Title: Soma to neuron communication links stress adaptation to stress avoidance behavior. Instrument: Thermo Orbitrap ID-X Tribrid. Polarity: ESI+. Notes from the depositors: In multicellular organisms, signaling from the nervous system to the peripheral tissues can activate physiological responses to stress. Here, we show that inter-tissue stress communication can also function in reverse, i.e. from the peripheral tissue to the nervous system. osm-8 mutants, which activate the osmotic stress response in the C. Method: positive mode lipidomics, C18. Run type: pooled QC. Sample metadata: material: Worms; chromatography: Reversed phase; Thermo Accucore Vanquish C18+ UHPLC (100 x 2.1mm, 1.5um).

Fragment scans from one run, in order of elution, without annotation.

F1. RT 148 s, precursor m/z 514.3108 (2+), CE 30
ms2:
  123.1171: 69
  126.2950: 18
  184.1329: 20
  202.1078: 51
  216.1228: 100
  217.8120: 16
  246.1340: 79
  284.6844: 70
  285.1852: 44
  391.7434: 53
  392.2452: 43
  403.0231: 16
  406.7520: 39
  407.2522: 38
  485.2878: 33
  514.3134: 52

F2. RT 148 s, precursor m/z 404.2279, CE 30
ms2:
  53.1736: 45
  72.6957: 59
  88.1119: 100
  94.2500: 52
  97.0650: 57
  156.2444: 47
  158.8200: 45

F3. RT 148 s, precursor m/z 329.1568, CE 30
ms2:
  61.9076: 91
  68.4735: 100
  84.6115: 87
  95.6649: 83
  153.4921: 91
  210.8891: 93
  313.4758: 88

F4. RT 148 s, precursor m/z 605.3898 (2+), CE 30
ms2:
  184.0734: 100
  184.1696: 21
  202.1076: 9
  216.1223: 27
  244.0812: 9
  275.3644: 9
  605.3946: 59

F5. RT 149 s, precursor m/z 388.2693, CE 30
ms2:
  88.1121: 100
  184.0742: 45
  196.5843: 28

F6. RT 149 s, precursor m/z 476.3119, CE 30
ms2:
  83.8742: 26
  88.1119: 49
  102.9766: 21
  116.0707: 28
  216.1704: 41
  233.1525: 45
  247.1830: 24
  370.4573: 26
  375.2642: 80
  396.4076: 25
  476.3139: 100

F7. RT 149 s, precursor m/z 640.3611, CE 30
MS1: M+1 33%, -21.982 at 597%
ms2:
  92.1055: 8
  108.1445: 9
  159.1930: 7
  184.0732: 100
  457.2917: 14
  559.9581: 7

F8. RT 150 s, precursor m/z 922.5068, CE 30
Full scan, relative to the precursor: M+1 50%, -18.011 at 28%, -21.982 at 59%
ms2:
  184.0731: 100
  185.0773: 2

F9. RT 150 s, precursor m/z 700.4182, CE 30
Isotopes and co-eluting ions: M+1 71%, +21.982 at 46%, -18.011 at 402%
ms2:
  80.8828: 3
  139.0740: 3
  184.0732: 100
  357.2018: 3
  657.5160: 3
  700.4265: 5

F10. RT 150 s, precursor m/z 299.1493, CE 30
ms2:
  56.2649: 99
  59.8930: 100
  72.4120: 88
  80.8260: 97

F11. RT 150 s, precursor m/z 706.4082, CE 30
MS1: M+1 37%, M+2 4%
ms2:
  86.0964: 2
  184.0731: 100
  706.4099: 3

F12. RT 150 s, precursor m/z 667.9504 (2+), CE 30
ms2:
  177.4324: 3
  184.0732: 100
  195.2344: 3
  202.1081: 8
  226.1996: 3
  262.2276: 3
  268.6591: 3
  284.1855: 5
  285.1805: 3
  385.2723: 7
  386.2718: 3
  467.3407: 5
  476.3244: 5
  476.8202: 5
  517.3591: 8
  517.8643: 6
  549.1766: 3
  567.3712: 4
  667.9513: 56
  737.6332: 3
  868.5527: 4
  1151.7433: 16
  1152.7322: 10
  1204.3529: 3

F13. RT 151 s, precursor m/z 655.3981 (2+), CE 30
ms2:
  149.3526: 9
  184.0740: 44
  184.1683: 9
  202.1084: 18
  216.1233: 31
  334.7332: 9
  375.7690: 9
  447.7859: 14
  548.3375: 19
  548.8421: 11
  605.3477: 8
  655.3989: 100
  867.3589: 8
  1012.5998: 11

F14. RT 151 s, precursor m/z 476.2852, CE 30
ms2:
  64.0506: 74
  88.1123: 100
  146.8874: 76
  177.1201: 83
  183.0530: 87
  233.1566: 83
  319.2705: 75
  375.2664: 81
  387.4048: 84

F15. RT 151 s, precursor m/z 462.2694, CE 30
ms2:
  59.0605: 47
  88.1122: 45
  95.0851: 42
  97.0649: 37
  102.0914: 34
  109.1005: 32
  151.1116: 28
  333.1938: 30
  419.2155: 100

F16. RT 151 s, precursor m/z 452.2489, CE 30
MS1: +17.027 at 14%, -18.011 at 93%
ms2:
  78.8967: 55
  89.0599: 100
  97.0646: 83
  99.0430: 63
  129.1701: 51

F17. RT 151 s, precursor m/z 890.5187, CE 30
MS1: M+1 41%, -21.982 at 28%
ms2:
  104.1071: 3
  124.9999: 3
  184.0732: 100
  185.0773: 3
  890.5221: 4

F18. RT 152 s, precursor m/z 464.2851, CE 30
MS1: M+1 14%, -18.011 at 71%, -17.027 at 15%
ms2:
  55.9413: 84
  102.1278: 87
  156.0692: 100
  186.2249: 78
  305.8296: 75

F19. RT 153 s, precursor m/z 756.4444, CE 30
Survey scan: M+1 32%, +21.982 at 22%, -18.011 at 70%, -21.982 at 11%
ms2:
  86.0966: 3
  139.9992: 4
  158.8028: 3
  184.0731: 100
  307.9018: 4
  355.9678: 3
  426.4389: 3
  492.0334: 3
  756.4476: 5

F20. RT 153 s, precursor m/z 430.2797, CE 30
ms2:
  59.0604: 63
  88.1120: 100
  94.8663: 43
  102.1277: 43

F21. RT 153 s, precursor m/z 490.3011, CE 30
ms2:
  88.1118: 100
  97.0652: 31
  98.0912: 26
  157.0475: 27
  346.9569: 29

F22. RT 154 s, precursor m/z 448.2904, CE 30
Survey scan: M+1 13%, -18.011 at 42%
ms2:
  88.1119: 100
  99.0441: 25
  105.5635: 22
  238.0655: 22
  346.5434: 26

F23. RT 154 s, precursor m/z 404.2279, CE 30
ms2:
  59.0601: 79
  88.1119: 100
  101.0593: 58
  113.0592: 56
  184.9241: 51
  318.6812: 49

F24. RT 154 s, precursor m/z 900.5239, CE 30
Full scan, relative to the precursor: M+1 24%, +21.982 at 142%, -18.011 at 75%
ms2:
  104.1070: 2
  110.1137: 3
  123.0145: 3
  124.9992: 3
  184.0732: 100
  185.0788: 4
  324.8741: 3
  421.2212: 2
  428.2087: 2
  569.4169: 3

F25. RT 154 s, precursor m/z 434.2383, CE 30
ms2:
  88.1120: 100
  97.0649: 78

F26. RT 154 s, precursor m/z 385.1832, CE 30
ms2:
  59.9923: 39
  88.1120: 100
  97.0645: 66
  109.0644: 50
  109.9368: 47
  123.0414: 64
  137.0574: 65
  154.0984: 42
  158.9331: 49
  194.9794: 47

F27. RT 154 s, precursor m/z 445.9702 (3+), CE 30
ms2:
  138.8139: 23
  202.1083: 58
  284.1889: 23
  284.6837: 33
  285.1882: 29
  334.7281: 100
  335.2295: 40
  445.9721: 85
  576.3696: 41
  576.8741: 34
  585.3738: 75
  800.4874: 26
  1190.6173: 25
  1250.3785: 22
  1304.1882: 27

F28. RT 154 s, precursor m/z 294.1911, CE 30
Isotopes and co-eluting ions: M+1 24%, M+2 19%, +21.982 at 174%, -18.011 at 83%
ms2:
  63.1329: 100
  65.1477: 99
  140.1133: 93
  215.2146: 87

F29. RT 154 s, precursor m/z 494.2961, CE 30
ms2:
  59.0602: 100
  88.1120: 93
  93.1156: 70
  104.9305: 83
  123.0803: 90

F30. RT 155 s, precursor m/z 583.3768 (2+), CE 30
ms2:
  123.1165: 23
  159.0653: 4
  166.1580: 4
  184.1692: 6
  202.1074: 13
  216.1226: 72
  217.1257: 6
  284.1851: 13
  285.1831: 7
  298.2022: 5
  334.7272: 13
  375.7655: 16
  376.2671: 6
  385.2721: 5
  391.7428: 6
  432.7835: 8
  476.3157: 17
  476.8183: 8
  485.2850: 12
  499.3032: 5
  567.3647: 7
  583.3772: 100
  585.3763: 7
  768.4706: 7
  868.5544: 22
  869.5571: 9
  982.5827: 26
  983.5844: 14

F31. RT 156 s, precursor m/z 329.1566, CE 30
ms2:
  185.5049: 43
  187.1121: 100
  301.6614: 43

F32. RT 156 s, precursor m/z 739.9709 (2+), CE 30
ms2:
  170.5538: 8
  184.0733: 100
  184.1702: 15
  202.1689: 7
  262.6347: 9
  372.6439: 8
  385.2676: 8
  388.1772: 8
  392.0881: 8
  461.6402: 8
  476.3184: 9
  589.3799: 18
  690.4333: 14
  739.9704: 44

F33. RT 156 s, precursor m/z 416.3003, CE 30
ms2:
  88.1120: 100
  111.0810: 35
  119.0855: 92
  120.0889: 58
  403.9341: 37

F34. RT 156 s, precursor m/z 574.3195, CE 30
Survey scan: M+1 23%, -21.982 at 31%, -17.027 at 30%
ms2:
  119.0854: 100
  120.0051: 8
  166.0918: 10
  249.7450: 9
  470.0326: 9

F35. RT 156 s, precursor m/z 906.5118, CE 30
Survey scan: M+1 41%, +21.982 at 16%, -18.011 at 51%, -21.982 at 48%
ms2:
  184.0732: 100
  185.0770: 4
  529.6082: 2
  723.4321: 2

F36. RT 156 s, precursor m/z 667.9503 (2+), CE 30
ms2:
  166.1587: 5
  184.0731: 25
  184.1692: 18
  202.1070: 8
  284.1856: 5
  285.1815: 4
  302.1956: 5
  334.7276: 3
  375.7664: 8
  376.2676: 3
  385.2696: 10
  467.3503: 3
  476.3164: 13
  476.8180: 5
  485.2842: 5
  517.3557: 20
  517.8573: 12
  567.3627: 3
  585.3730: 3
  617.9053: 7
  618.4069: 5
  667.9501: 100
  768.4629: 4
  850.5405: 3
  868.5507: 11
  869.5517: 4
  1151.7296: 19
  1152.7319: 12

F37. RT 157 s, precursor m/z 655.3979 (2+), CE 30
ms2:
  159.0649: 7
  166.1592: 10
  184.0732: 39
  184.1697: 23
  202.1084: 16
  216.1219: 39
  284.6844: 8
  285.1823: 8
  346.1509: 11
  360.1662: 16
  375.7679: 9
  406.7492: 10
  407.2516: 8
  504.8072: 14
  505.3051: 8
  548.3384: 19
  548.8435: 7
  605.3532: 7
  605.8528: 10
  629.3276: 11
  655.3988: 100
  753.9178: 6
  1012.5961: 13
  1014.9919: 6

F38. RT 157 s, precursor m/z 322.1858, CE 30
ms2:
  57.0700: 95
  71.0855: 91
  75.0720: 40
  85.1011: 100
  146.8465: 42
  149.1635: 38

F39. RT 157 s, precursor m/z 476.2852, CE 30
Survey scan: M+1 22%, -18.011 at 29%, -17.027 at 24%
ms2:
  51.9919: 74
  74.0964: 87
  88.1120: 100
  99.0437: 96
  102.1425: 77
  123.0814: 80
  176.1703: 83
  194.7668: 74

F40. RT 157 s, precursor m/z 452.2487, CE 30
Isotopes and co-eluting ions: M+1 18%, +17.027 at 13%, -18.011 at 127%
ms2:
  68.7608: 82
  73.6360: 86
  85.9720: 87
  133.0862: 100
  339.3715: 93

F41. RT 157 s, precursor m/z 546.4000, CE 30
ms2:
  86.0964: 3
  89.0597: 3
  119.0851: 4
  133.0858: 2
  184.0731: 100

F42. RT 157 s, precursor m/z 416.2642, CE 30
ms2:
  84.0978: 45
  88.1122: 100
  93.9911: 40
  119.0850: 100
  123.0803: 43
  206.1823: 40

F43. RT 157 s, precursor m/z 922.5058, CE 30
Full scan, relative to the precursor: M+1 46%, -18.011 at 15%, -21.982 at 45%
ms2:
  113.5962: 2
  184.0523: 5
  184.0731: 100
  309.4618: 2

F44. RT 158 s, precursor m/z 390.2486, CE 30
ms2:
  51.9873: 53
  54.9719: 50
  88.1120: 100
  113.0594: 51
  123.0806: 72
  123.1165: 56
  149.0245: 85
  331.2733: 55
  388.0792: 58

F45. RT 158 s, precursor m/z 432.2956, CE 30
ms2:
  88.1120: 100
  102.1270: 33
  111.1166: 45
  119.0849: 77
  123.0798: 27

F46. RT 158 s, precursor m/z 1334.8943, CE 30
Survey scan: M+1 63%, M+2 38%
ms2:
  166.1593: 6
  184.1690: 25
  202.1078: 4
  285.1788: 6
  302.1974: 4
  385.2693: 16
  398.8603: 4
  467.3461: 12
  668.4473: 15
  750.5247: 10
  926.0333: 3
  951.6233: 10
  1033.6937: 6
  1034.7286: 3
  1151.7526: 4
  1234.8035: 4
  1334.8931: 100

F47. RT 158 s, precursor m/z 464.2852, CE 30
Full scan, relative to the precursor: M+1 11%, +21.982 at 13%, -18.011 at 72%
ms2:
  88.1121: 100
  137.8497: 48
  309.2262: 50

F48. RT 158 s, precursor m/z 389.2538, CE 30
ms2:
  59.0604: 69
  88.1119: 64
  94.9187: 43
  102.0911: 100
  123.0801: 58
  123.1166: 92
  133.9156: 52
  143.0947: 50
  166.1067: 49
  169.0869: 63
  202.1066: 94

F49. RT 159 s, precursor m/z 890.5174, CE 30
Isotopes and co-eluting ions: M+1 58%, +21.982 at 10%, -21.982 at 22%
ms2:
  184.0732: 100
  185.0775: 2

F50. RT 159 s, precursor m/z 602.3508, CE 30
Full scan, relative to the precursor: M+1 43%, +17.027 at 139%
ms2:
  117.9140: 8
  119.0852: 100
  149.9283: 6
  271.1366: 9

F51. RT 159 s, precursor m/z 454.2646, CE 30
ms2:
  50.5788: 57
  56.9219: 51
  59.1539: 46
  88.1119: 100
  199.2888: 55
  267.1274: 52
  271.6369: 61
  321.5362: 54
